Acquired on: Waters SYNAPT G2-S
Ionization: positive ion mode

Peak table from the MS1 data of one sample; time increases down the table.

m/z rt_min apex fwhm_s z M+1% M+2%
213.123 9.33 4.9e3 25 - - -
159.113 9.33 4.1e3 16 - - -
492.258 9.33 4.1e3 21 2 44 -
415.200 9.33 3.9e3 17 - - -
130.086 9.33 3.3e3 64 - - -
166.086 9.33 2.1e3 21 - - -
329.128 9.33 2.0e3 26 - - -
227.133 9.33 1.8e3 26 - - -
611.184 9.33 1.8e3 47 - - -
442.745 9.33 1.3e3 16 - - -
283.062 9.39 7.0e3 30 - - -
203.102 9.39 4.1e3 17 - - -
348.070 9.39 2.8e3 30 - - -
188.139 9.39 2.6e3 21 - - -
348.325 9.39 9.0e2 38 - - -
548.149 9.45 3.7e3 17 - - -
365.156 9.45 2.0e3 21 - - -
108.012 9.53 5.6e3 12 - - -
222.044 9.53 3.5e3 16 - - -
156.042 9.53 3.4e3 38 - - -
381.250 9.53 2.7e3 38 - - -
395.204 9.60 4.7e3 26 - - -
306.007 9.60 4.0e3 42 - - -
779.147 9.60 2.9e3 26 - - -
246.933 9.60 2.1e3 17 - - -
409.181 9.60 1.5e3 17 - - -
701.408 9.60 1.5e3 21 - - -
224.821 9.68 1.4e3 30 - - -
730.517 9.68 1.0e3 30 - - -
351.068 9.74 4.2e3 17 - - -
222.823 9.74 2.5e3 30 - - -
249.003 9.74 1.9e3 21 - - -
637.743 9.82 6.2e3 12 - - -
515.863 9.82 5.6e3 12 - - -
363.918 9.82 5.5e3 12 - - -
735.719 9.82 5.0e3 17 - - -
459.895 9.82 4.6e3 17 - - -
737.718 9.82 3.9e3 12 - - -
791.685 9.82 3.1e3 17 - - -
822.706 9.82 2.7e3 17 - - -
545.007 9.82 2.5e3 17 - - -
677.673 9.82 2.0e3 21 - - -
777.648 9.88 3.9e3 21 - - -
775.652 9.88 3.9e3 21 - - -
820.702 9.88 3.6e3 17 - - -
102.091 9.88 3.2e3 45 - - -
177.211 9.88 1.7e3 21 - - -
757.687 9.88 1.4e3 17 - - -
432.868 9.94 7.2e3 12 - - -
628.824 9.94 7.1e3 17 - - -
388.859 9.94 7.0e3 12 - - -
568.704 9.94 6.7e3 16 - - -
626.745 9.94 6.7e3 12 - - -
488.833 9.94 5.8e3 12 - - -
552.673 9.94 5.4e3 30 - - -
430.792 9.94 5.3e3 16 - - -
192.907 9.94 5.2e3 17 - - -
292.881 9.94 5.0e3 12 - - -
470.728 9.94 4.6e3 26 - - -
132.077 9.94 4.5e3 12 - - -
788.561 9.94 4.5e3 16 - - -
529.846 9.94 4.4e3 21 - - -
802.595 9.94 4.4e3 16 - - -
765.740 9.94 3.9e3 17 - - -
767.735 9.94 2.7e3 21 - - -
514.737 9.94 1.9e3 25 - - -
590.610 10.03 7.0e3 17 1 55 71
454.696 10.03 6.4e3 38 - - -
372.751 10.03 5.7e3 34 - - -
704.617 10.03 5.4e3 30 - - -
606.641 10.03 5.4e3 16 - - -
786.561 10.03 4.9e3 21 - - -
272.977 10.03 4.5e3 21 - - -
688.586 10.03 3.7e3 21 - - -
608.638 10.03 3.4e3 34 - - -
690.585 10.03 3.3e3 30 - - -
744.551 10.03 2.8e3 25 - - -
826.497 10.03 2.3e3 25 - - -
246.004 10.03 2.3e3 21 - - -
728.520 10.03 2.2e3 34 - - -
646.576 10.03 1.9e3 34 - - -
842.526 10.03 1.9e3 25 - - -
318.783 10.03 1.6e3 25 - - -
746.552 10.03 1.6e3 30 - - -
456.696 10.03 1.4e3 21 - - -
190.143 10.17 3.4e3 14 - - -
754.778 10.17 2.9e3 26 1 59 -
781.148 10.17 2.0e3 63 - - -
392.114 10.17 2.0e3 17 - - -
361.365 10.17 1.9e3 118 - - -
365.156 10.17 1.5e3 50 - - -
321.130 10.17 1.5e3 29 - - -
439.193 10.17 1.5e3 47 - - -
458.470 10.17 1.2e3 68 - - -
483.218 10.17 1.2e3 29 - - -
183.088 10.23 3.6e3 12 - - -
170.092 10.23 2.1e3 43 - - -
527.245 10.23 2.0e3 26 - - -
357.249 10.31 6.9e3 43 1 19 -
186.106 10.31 6.0e3 38 - - -
230.096 10.31 4.9e3 16 - - -
407.107 10.31 4.2e3 17 - - -
208.973 10.31 4.0e3 17 - - -
124.087 10.31 4.0e3 38 - - -
178.107 10.31 3.2e3 21 - - -
118.086 10.31 2.4e3 47 - - -
803.336 10.31 2.2e3 25 - - -
298.187 10.31 1.9e3 59 - - -
308.218 10.31 1.4e3 35 - - -
248.149 10.31 1.3e3 45 - - -
453.209 10.31 9.9e2 33 - - -
408.232 10.37 4.1e3 47 - - -
102.055 10.37 3.2e3 63 - - -
212.851 10.37 3.1e3 26 - - -
736.304 10.37 3.0e3 16 - - -
474.753 10.37 1.8e3 16 - - -
164.988 10.37 1.3e3 33 - - -
817.330 10.37 1.2e3 38 - - -
701.407 10.37 1.2e3 26 - - -
306.007 10.37 9.0e2 25 - - -
283.122 10.44 5.5e3 25 - - -
304.197 10.44 3.7e3 26 - - -
234.097 10.44 2.5e3 30 - - -
265.111 10.44 2.0e3 21 - - -
534.292 10.44 1.4e3 34 - - -
409.281 10.44 1.1e3 29 - - -
310.082 10.52 3.1e3 12 - - -
170.081 10.52 1.6e3 26 - - -
122.071 10.52 8.8e2 25 - - -
246.181 10.58 6.2e3 38 - - -
329.074 10.58 3.1e3 22 - - -
330.059 10.58 2.6e3 17 - - -
203.139 10.58 2.3e3 26 - - -
611.182 10.58 2.1e3 73 - - -
390.186 10.58 2.0e3 25 - - -
259.092 10.58 1.8e3 25 - - -
184.091 10.58 1.8e3 45 - - -
334.337 10.58 8.3e2 42 - - -
268.052 10.66 6.2e3 22 - - -
216.087 10.66 5.8e3 30 - - -
239.114 10.66 2.4e3 59 - - -
133.061 10.66 1.2e3 38 - - -
832.238 10.72 6.9e3 30 1 79 60
434.116 10.72 5.8e3 14 - - -
760.219 10.72 5.4e3 33 - - -
279.686 10.72 3.9e3 30 2 46 -
208.169 10.72 3.2e3 37 - - -
144.102 10.72 3.2e3 30 - - -
213.123 10.72 2.4e3 42 - - -
687.201 10.72 2.1e3 42 - - -
429.241 10.72 1.5e3 25 - - -
627.198 10.81 3.0e3 29 - - -
845.388 10.81 2.3e3 26 - - -
275.124 10.81 1.3e3 47 - - -
281.050 10.81 1.1e3 30 - - -
238.991 10.87 4.9e3 12 - - -
186.076 10.93 6.9e3 26 - - -
216.063 10.93 4.1e3 30 - - -
232.082 10.93 3.4e3 12 - - -
204.086 11.01 4.1e3 17 - - -
597.048 11.01 3.3e3 16 - - -
578.301 11.01 2.3e3 33 - - -
185.093 11.01 1.5e3 21 - - -
381.104 11.07 6.6e3 17 - - -
321.057 11.07 5.1e3 21 - - -
175.119 11.07 4.2e3 26 - - -
286.139 11.07 3.8e3 17 - - -
511.295 11.07 3.5e3 17 - - -
202.071 11.07 3.2e3 33 - - -
116.071 11.07 2.2e3 47 - - -
102.092 11.15 4.2e3 26 - - -
511.322 11.15 3.9e3 21 - - -
130.086 11.15 2.9e3 68 - - -
274.107 11.15 1.6e3 25 - - -
284.331 11.15 1.3e3 84 - - -
362.103 11.22 3.5e3 26 - - -
686.200 11.22 3.4e3 35 - - -
310.176 11.30 6.9e3 25 - - -
186.106 11.30 5.8e3 30 - - -
226.071 11.30 5.4e3 21 - - -
240.232 11.30 4.1e3 30 - - -
480.920 11.30 3.4e3 30 - - -
297.144 11.30 3.0e3 25 - - -
268.263 11.30 1.9e3 26 - - -
612.178 11.30 1.4e3 21 - - -
230.096 11.36 6.0e3 25 - - -
358.196 11.36 3.3e3 16 - - -
833.390 11.42 1.6e3 30 - - -
200.041 11.51 5.3e3 26 - - -
353.092 11.51 4.2e3 17 - - -
300.203 11.51 2.8e3 72 - - -
424.121 11.51 2.6e3 17 - - -
775.351 11.51 2.5e3 26 - - -
268.051 11.51 2.1e3 17 - - -
239.114 11.51 1.6e3 26 - - -
408.147 11.57 6.3e3 17 - - -
414.014 11.57 5.2e3 17 - - -
267.045 11.57 4.7e3 22 - - -
245.063 11.57 2.6e3 17 - - -
253.008 11.57 2.4e3 21 - - -
322.068 11.65 6.5e3 21 - - -
143.032 11.80 6.9e3 21 - - -
346.027 11.80 5.0e3 26 - - -
840.393 11.80 1.4e3 37 - - -
264.090 11.86 3.2e3 34 - - -
778.908 11.86 2.6e3 25 - - -
354.139 11.92 2.9e3 17 - - -
827.381 11.92 1.5e3 37 - - -
225.087 12.00 6.7e3 18 - - -
291.118 12.00 5.8e3 21 - - -
471.180 12.00 5.2e3 18 - - -
208.060 12.00 5.1e3 18 - - -
216.087 12.00 5.0e3 18 - - -
274.091 12.00 4.8e3 21 - - -
297.144 12.00 4.3e3 39 - - -
158.951 12.00 4.3e3 18 - - -
276.144 12.00 2.8e3 23 - - -
148.061 12.07 4.2e3 34 - - -
230.096 12.07 4.0e3 51 - - -
240.232 12.07 3.7e3 64 - - -
833.249 12.07 3.5e3 26 - - -
333.085 12.07 3.5e3 39 - - -
824.398 12.07 2.9e3 25 - - -
795.383 12.07 1.8e3 34 - - -
826.410 12.07 1.5e3 30 - - -
255.134 12.15 5.0e3 17 - - -
685.200 12.15 4.9e3 116 - - -
186.106 12.15 4.0e3 44 - - -
686.204 12.15 3.5e3 34 - - -
761.217 12.21 2.8e3 60 - - -
781.370 12.21 2.2e3 34 - - -
748.386 12.29 3.4e3 21 - - -
817.398 12.29 3.3e3 12 - - -
845.400 12.29 3.2e3 42 - - -
778.379 12.29 2.3e3 34 - - -
835.406 12.29 1.8e3 16 - - -
838.421 12.29 1.6e3 51 - - -
814.411 12.36 3.0e3 47 - - -
696.349 12.36 2.3e3 30 - - -
829.399 12.36 2.0e3 81 - - -
175.119 12.36 1.9e3 35 - - -
374.213 12.42 4.5e3 30 - - -
129.102 12.42 3.8e3 34 - - -
116.070 12.42 2.6e3 90 - - -
839.400 12.42 2.3e3 34 - - -
849.417 12.50 2.9e3 25 - - -
343.208 12.65 4.7e3 17 - - -
658.350 12.65 2.1e3 34 - - -
647.113 12.71 5.3e3 26 - - -
301.151 12.71 4.6e3 21 - - -
663.089 12.71 4.0e3 16 - - -
273.144 12.71 3.7e3 16 - - -
511.183 12.71 3.0e3 16 - - -
309.166 12.71 2.6e3 21 - - -
244.165 12.71 2.2e3 34 - - -
397.255 12.71 2.0e3 22 - - -
246.181 12.79 5.8e3 16 - - -
390.198 12.79 4.9e3 12 - - -
128.071 12.79 2.4e3 47 - - -
114.055 12.79 1.8e3 21 - - -
635.767 12.85 2.7e3 16 - - -
844.450 12.85 2.3e3 33 - - -
831.427 12.92 2.8e3 47 1 73 -
821.423 12.92 2.2e3 30 - - -
829.429 12.92 2.0e3 47 - - -
836.405 12.92 1.9e3 33 - - -
601.332 13.00 2.0e3 68 - - -
746.297 13.00 2.0e3 63 - - -
846.421 13.00 1.8e3 38 - - -
796.282 13.06 5.4e3 30 - - -
746.224 13.06 3.7e3 26 - - -
208.169 13.06 2.0e3 102 - - -
816.407 13.06 2.0e3 38 - - -
687.197 13.06 1.7e3 42 - - -
844.413 13.14 1.9e3 26 - - -
162.956 13.21 5.8e3 17 - - -
710.221 13.21 4.4e3 25 - - -
277.139 13.29 7.1e3 21 - - -
812.411 13.29 6.2e3 33 - - -
206.151 13.29 4.0e3 42 - - -
818.404 13.29 2.8e3 25 - - -
814.420 13.29 2.7e3 38 - - -
444.729 13.29 2.6e3 30 - - -
259.128 13.35 6.4e3 21 - - -
828.411 13.35 6.0e3 30 - - -
828.253 13.35 5.3e3 42 - - -
251.113 13.35 3.8e3 21 - - -
834.235 13.41 4.8e3 60 - - -
828.579 13.41 3.9e3 30 - - -
814.042 13.41 3.3e3 21 - - -
830.151 13.41 2.3e3 30 - - -
807.145 13.56 4.7e3 30 - - -
709.934 13.56 4.2e3 30 - - -
843.850 13.56 3.0e3 39 - - -
814.143 13.64 6.3e3 30 - - -
846.259 13.64 4.4e3 42 - - -
845.148 13.64 3.6e3 47 - - -
783.386 13.70 5.9e3 43 - - -
785.798 13.70 5.7e3 52 - - -
803.241 13.70 5.6e3 17 - - -
835.400 13.70 5.0e3 26 - - -
786.197 13.70 4.7e3 30 - - -
832.907 13.70 4.4e3 39 - - -
810.062 13.70 3.7e3 42 - - -
794.385 13.70 3.6e3 47 - - -
822.557 13.70 2.8e3 42 - - -
767.001 13.79 6.2e3 30 - - -
842.408 13.79 5.2e3 56 - - -
846.087 13.79 5.2e3 39 - - -
766.759 13.79 5.0e3 26 - - -
842.062 13.79 5.0e3 52 3 103 -
843.049 13.79 5.0e3 43 2 64 -
841.703 13.79 4.6e3 25 - - -
848.595 13.79 4.0e3 42 - - -
838.739 13.79 4.0e3 51 - - -
801.280 13.79 3.9e3 30 - - -
848.210 13.79 3.8e3 51 - - -
816.940 13.79 3.6e3 30 - - -
842.499 13.79 3.4e3 51 - - -
841.056 13.79 3.1e3 47 3 147 -
836.348 13.79 3.1e3 35 - - -
828.695 13.79 3.0e3 68 - - -
838.648 13.79 2.7e3 39 - - -
842.246 13.85 5.8e3 33 - - -
807.244 13.85 5.7e3 43 - - -
847.560 13.85 5.7e3 21 - - -
807.293 13.85 5.6e3 21 - - -
810.148 13.85 4.9e3 33 - - -
615.346 13.85 3.9e3 65 - - -
804.058 13.85 3.9e3 21 - - -
836.507 13.85 3.3e3 37 - - -
770.528 13.85 3.1e3 30 - - -
763.091 13.91 6.9e3 21 - - -
799.393 13.91 6.9e3 30 1 63 -
799.243 13.91 6.5e3 21 3 230 -
785.991 13.91 6.3e3 34 1 46 -
841.454 13.91 5.7e3 56 2 115 -
847.511 13.91 5.5e3 42 - - -
785.593 13.91 5.5e3 21 - - -
841.353 13.91 5.0e3 47 2 74 -
770.381 13.91 4.4e3 89 - - -
840.099 13.91 4.3e3 38 - - -
848.160 13.91 3.8e3 42 - - -
848.404 13.91 3.4e3 93 - - -
809.099 14.05 4.8e3 51 - - -
770.327 14.05 4.7e3 59 - - -
841.298 14.14 4.4e3 26 - - -
808.741 14.14 3.9e3 33 - - -
837.295 14.14 3.7e3 47 - - -
810.707 14.14 3.5e3 42 - - -
835.257 14.20 2.8e3 38 - - -
846.459 14.28 3.3e3 26 - - -
764.372 14.28 3.1e3 38 - - -
841.775 14.34 5.1e3 26 - - -
830.410 14.34 3.3e3 30 - - -
836.402 14.34 3.2e3 52 - - -
811.538 14.34 2.7e3 35 - - -
802.468 14.34 2.5e3 30 - - -
813.742 14.34 2.4e3 46 - - -
791.902 14.41 5.3e3 30 3 96 -
814.277 14.41 4.5e3 30 - - -
457.201 14.41 4.0e3 33 - - -
842.565 14.41 3.1e3 38 - - -
846.829 14.41 2.7e3 42 - - -
842.148 14.41 2.7e3 56 - - -
818.060 14.41 2.5e3 51 - - -
679.207 14.49 5.6e3 21 - - -
730.735 14.49 5.6e3 17 - - -
678.919 14.49 5.3e3 17 - - -
814.601 14.49 3.4e3 16 - - -
771.322 14.49 3.3e3 25 - - -
842.188 14.49 3.0e3 30 - - -
833.451 14.49 2.7e3 35 - - -
819.248 14.49 2.6e3 33 - - -
810.400 14.49 2.4e3 51 - - -
803.607 14.55 6.2e3 21 - - -
792.248 14.55 4.8e3 30 - - -
814.337 14.55 3.9e3 25 - - -
822.407 14.55 2.8e3 26 - - -
819.404 14.55 2.6e3 33 - - -
705.298 14.63 4.6e3 43 - - -
846.358 14.63 3.2e3 67 - - -
799.714 14.63 3.0e3 33 - - -
814.422 14.69 5.4e3 63 - - -
769.411 14.69 4.5e3 47 - - -
822.425 14.69 3.4e3 42 - - -
819.363 14.69 3.0e3 21 - - -
762.066 14.69 2.8e3 30 - - -
770.399 14.78 5.0e3 26 - - -
814.135 14.78 4.6e3 33 - - -
819.050 14.78 4.3e3 25 1 68 -
848.257 14.78 3.6e3 47 - - -
764.415 14.78 3.2e3 26 - - -
768.968 14.78 3.1e3 51 - - -
823.421 14.78 2.9e3 21 - - -
848.662 14.78 2.5e3 30 - - -
833.929 14.78 2.5e3 42 - - -
825.614 14.84 5.4e3 35 - - -
771.225 14.84 3.3e3 33 - - -
828.765 14.84 3.2e3 35 - - -
